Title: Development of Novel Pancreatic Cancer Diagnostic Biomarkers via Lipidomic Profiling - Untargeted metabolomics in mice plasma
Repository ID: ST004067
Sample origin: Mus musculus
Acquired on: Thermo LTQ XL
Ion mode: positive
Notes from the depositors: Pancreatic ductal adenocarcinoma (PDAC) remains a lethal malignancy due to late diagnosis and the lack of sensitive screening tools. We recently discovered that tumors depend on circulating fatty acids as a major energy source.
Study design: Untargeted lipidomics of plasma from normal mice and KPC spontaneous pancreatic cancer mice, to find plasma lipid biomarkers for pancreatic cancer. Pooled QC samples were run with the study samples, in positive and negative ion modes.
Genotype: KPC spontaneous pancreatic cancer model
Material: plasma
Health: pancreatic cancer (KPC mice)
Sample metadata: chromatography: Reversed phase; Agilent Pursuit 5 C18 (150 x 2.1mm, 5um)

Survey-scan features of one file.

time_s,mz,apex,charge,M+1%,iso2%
569,259.204,1.1e6,-,-,-
572,369.350,5.8e5,-,-,-
575,259.281,1.3e6,-,-,-
575,272.293,6.5e5,-,-,-
575,482.951,7.9e5,-,-,-
577,259.189,1.3e6,-,-,-
578,258.278,7.0e6,-,-,-
581,104.106,7.0e5,-,-,-
589,259.189,1.5e6,-,-,-
593,259.281,9.7e5,-,-,-
597,272.293,5.5e5,-,-,-
597,309.202,6.6e5,-,-,-
604,536.574,4.9e6,1,38,-
605,259.202,1.4e6,-,-,-
606,601.546,1.1e6,-,-,-
611,149.023,1.3e6,-,-,-
616,494.527,9.6e5,-,-,-
616,259.264,8.7e5,-,-,-
616,391.282,1.0e6,-,-,-
625,259.281,9.3e5,-,-,-
626,259.270,9.7e5,-,-,-
628,171.098,4.3e5,-,-,-
635,259.263,7.3e5,-,-,-
642,104.106,8.3e5,-,-,-
646,272.294,5.6e5,-,-,-
646,383.814,1.0e6,-,-,-
650,578.621,6.9e5,-,-,-
662,393.296,5.3e5,-,-,-
669,115.014,4.5e5,-,-,-
672,272.293,5.4e5,-,-,-
672,171.098,5.2e5,-,-,-
673,115.014,4.5e5,-,-,-
674,135.101,5.0e5,-,-,-
684,115.014,4.5e5,-,-,-
689,369.350,1.2e6,-,-,-
694,719.571,8.3e5,-,-,-
694,461.354,6.2e5,-,-,-
696,279.158,1.6e6,-,-,-
706,629.577,1.4e6,-,-,-
710,461.354,5.7e5,-,-,-
